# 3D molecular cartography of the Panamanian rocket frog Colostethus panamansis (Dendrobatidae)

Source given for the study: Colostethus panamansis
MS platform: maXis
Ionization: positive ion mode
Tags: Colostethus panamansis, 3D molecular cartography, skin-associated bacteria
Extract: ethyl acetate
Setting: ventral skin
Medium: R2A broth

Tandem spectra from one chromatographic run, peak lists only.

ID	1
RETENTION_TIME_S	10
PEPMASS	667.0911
199.050: 4.9;
352.969: 5.1;
404.787: 5.8;
416.023: 5.0;
417.010: 5.8;
540.026: 11.3;
622.047: 100.0;
623.006: 15.8;
623.071: 16.7;
624.007: 5.1

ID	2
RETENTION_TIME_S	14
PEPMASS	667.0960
248.098: 3.6;
298.104: 3.8;
477.970: 4.4;
496.002: 4.1;
540.015: 11.6;
597.727: 3.6;
621.939: 8.7;
622.035: 100.0;
622.997: 10.8;
623.034: 16.2

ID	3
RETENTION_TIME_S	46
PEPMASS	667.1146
415.975: 8.8;
461.937: 5.2;
540.023: 6.2;
557.996: 5.2;
602.045: 7.1;
622.039: 100.0;
623.001: 10.1;
623.049: 21.8;
624.046: 6.1;
624.108: 4.5

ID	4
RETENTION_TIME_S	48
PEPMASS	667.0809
232.957: 6.0;
291.944: 5.4;
403.100: 5.3;
477.983: 7.3;
539.943: 9.7;
539.983: 7.3;
604.778: 6.5;
622.024: 100.0;
622.149: 12.3;
623.030: 14.3

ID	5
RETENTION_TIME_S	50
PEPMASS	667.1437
178.061: 7.8;
518.824: 7.4;
539.991: 11.3;
558.029: 8.6;
615.924: 7.8;
621.997: 72.7;
622.043: 100.0;
622.929: 8.7;
622.993: 14.7;
640.010: 8.1

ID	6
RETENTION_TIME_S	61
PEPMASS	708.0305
539.983: 14.2;
540.014: 12.1;
581.998: 31.1;
602.010: 100.0;
603.015: 16.7;
687.971: 11.6;
688.015: 15.6;
690.005: 26.4;
705.939: 11.3;
708.025: 39.0

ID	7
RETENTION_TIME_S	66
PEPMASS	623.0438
331.958: 13.8;
393.972: 18.1;
413.976: 16.4;
455.977: 14.2;
455.998: 16.7;
475.978: 26.8;
477.988: 48.5;
540.005: 100.0;
558.015: 25.9;
623.039: 96.7

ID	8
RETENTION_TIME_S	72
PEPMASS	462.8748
106.951: 11.5;
106.967: 11.5;
122.922: 100.0;
124.922: 22.5;
174.929: 21.7;
190.909: 26.7;
242.919: 8.1;
242.945: 18.6;
258.874: 6.5;
258.906: 11.9

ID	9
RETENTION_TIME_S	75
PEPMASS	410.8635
106.954: 5.2;
122.926: 100.0;
124.917: 10.8;
124.941: 5.8;
190.913: 19.2;
204.948: 11.8;
206.873: 6.1;
206.901: 5.5;
258.900: 7.3;
274.850: 4.3

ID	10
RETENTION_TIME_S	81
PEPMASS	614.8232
122.928: 100.0;
124.925: 18.4;
174.945: 12.1;
190.915: 31.9;
192.915: 8.3;
206.888: 10.3;
242.932: 27.9;
258.905: 59.0;
274.880: 23.6;
276.880: 9.9

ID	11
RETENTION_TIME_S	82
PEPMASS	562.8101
122.928: 100.0;
124.921: 11.1;
151.960: 9.5;
158.963: 5.8;
190.918: 18.6;
206.901: 13.5;
207.056: 6.2;
242.925: 8.7;
258.906: 15.9;
274.883: 12.7

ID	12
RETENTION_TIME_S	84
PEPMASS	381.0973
130.081: 12.4;
153.098: 10.4;
157.113: 11.5;
163.103: 9.4;
169.100: 11.7;
179.087: 9.6;
203.054: 100.0;
204.126: 11.3;
299.177: 9.8;
320.150: 9.4

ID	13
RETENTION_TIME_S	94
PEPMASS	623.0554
331.956: 12.6;
393.973: 27.1;
413.979: 18.9;
415.976: 16.7;
455.991: 18.4;
475.990: 20.7;
477.990: 38.2;
540.005: 100.0;
541.014: 10.1;
558.015: 30.4

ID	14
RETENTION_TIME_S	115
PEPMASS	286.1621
136.075: 9.8;
138.092: 7.9;
139.049: 13.2;
181.095: 100.0;
182.102: 12.9;
209.092: 80.7;
209.130: 11.0;
210.096: 9.1;
227.106: 57.6;
251.114: 12.5

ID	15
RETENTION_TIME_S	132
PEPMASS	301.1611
127.087: 100.0;
128.090: 11.3;
140.082: 5.8;
141.102: 12.3;
147.118: 8.8;
155.081: 56.2;
156.078: 7.3;
169.103: 8.8;
198.124: 7.5;
244.128: 12.5

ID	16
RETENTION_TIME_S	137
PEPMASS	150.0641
105.039: 6.0;
105.968: 4.4;
106.065: 10.2;
109.050: 4.2;
110.034: 8.6;
124.083: 6.4;
128.045: 8.4;
134.059: 100.0;
135.034: 10.4;
137.046: 16.0

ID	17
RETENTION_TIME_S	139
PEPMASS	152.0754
96.082: 18.8;
106.064: 10.3;
107.039: 4.2;
108.043: 5.0;
124.077: 9.7;
128.045: 5.9;
134.062: 100.0;
135.028: 7.9;
135.065: 9.8;
138.044: 4.1

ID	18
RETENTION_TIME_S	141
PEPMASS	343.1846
115.085: 23.7;
166.058: 19.3;
173.091: 15.9;
181.095: 47.6;
209.091: 100.0;
210.098: 13.2;
215.114: 20.0;
251.111: 27.7;
268.134: 18.1;
286.151: 44.0

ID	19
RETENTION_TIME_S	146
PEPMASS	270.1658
98.059: 4.9;
141.070: 6.0;
165.103: 9.9;
166.102: 4.5;
183.113: 17.2;
184.118: 4.3;
210.128: 10.6;
211.108: 100.0;
212.109: 21.5;
255.106: 6.4

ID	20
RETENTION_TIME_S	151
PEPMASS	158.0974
95.056: 7.1;
96.046: 5.7;
98.061: 10.1;
112.087: 100.0;
113.088: 13.5;
128.987: 6.8;
141.062: 5.3

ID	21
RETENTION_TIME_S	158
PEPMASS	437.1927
126.056: 26.4;
138.054: 100.0;
139.060: 13.9;
144.067: 31.5;
162.075: 70.2;
168.065: 10.7;
186.078: 45.3;
203.111: 11.7;
235.112: 9.2;
276.098: 16.6

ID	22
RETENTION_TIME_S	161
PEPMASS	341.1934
129.102: 18.5;
130.050: 20.3;
147.079: 38.4;
153.067: 8.8;
195.080: 10.8;
201.128: 9.5;
227.103: 10.5;
244.128: 100.0;
245.128: 15.3;
326.143: 9.7

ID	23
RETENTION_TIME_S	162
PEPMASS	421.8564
112.049: 13.9;
145.061: 16.7;
163.073: 16.0;
175.073: 13.4;
187.068: 14.0;
195.151: 13.2;
235.118: 100.0;
241.157: 13.1;
285.037: 37.3;
296.137: 14.6

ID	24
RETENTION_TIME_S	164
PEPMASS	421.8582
129.101: 19.1;
130.047: 21.3;
147.076: 37.5;
235.117: 100.0;
241.155: 35.0;
252.143: 24.3;
278.126: 22.9;
285.040: 39.7;
325.031: 32.2;
338.205: 24.5

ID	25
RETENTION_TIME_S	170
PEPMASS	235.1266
110.071: 100.0;
111.074: 19.8;
121.037: 5.0;
137.071: 8.0;
138.067: 4.9;
162.103: 15.4;
163.099: 7.9;
166.062: 8.8;
207.133: 11.1;
217.108: 9.4

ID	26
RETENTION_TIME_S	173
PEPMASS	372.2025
129.102: 15.6;
130.094: 11.6;
147.076: 62.4;
155.082: 29.2;
199.110: 20.5;
227.102: 25.3;
244.129: 100.0;
245.145: 14.5;
260.123: 13.3;
301.154: 14.8

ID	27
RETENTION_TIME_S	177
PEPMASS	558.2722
167.080: 46.3;
209.091: 68.3;
226.117: 87.9;
283.141: 81.7;
349.161: 28.1;
384.188: 50.1;
394.171: 30.1;
412.180: 100.0;
455.222: 46.7;
465.204: 32.9

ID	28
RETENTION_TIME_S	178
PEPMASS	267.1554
110.072: 23.0;
122.070: 100.0;
123.077: 68.3;
124.087: 35.7;
139.099: 24.0;
183.115: 14.2;
209.138: 81.2;
211.108: 92.4;
237.137: 45.0;
239.149: 38.6

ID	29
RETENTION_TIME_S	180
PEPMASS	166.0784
96.052: 10.0;
107.019: 11.1;
123.067: 7.0;
124.053: 70.8;
136.057: 9.9;
142.060: 13.6;
149.044: 100.0;
150.039: 9.3;
150.898: 7.4;
151.046: 8.6

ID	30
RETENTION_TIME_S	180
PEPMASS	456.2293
127.084: 9.4;
155.081: 20.7;
156.071: 11.9;
171.076: 42.8;
189.086: 100.0;
190.082: 9.5;
268.130: 13.8;
286.141: 87.4;
287.142: 24.6;
343.166: 11.3
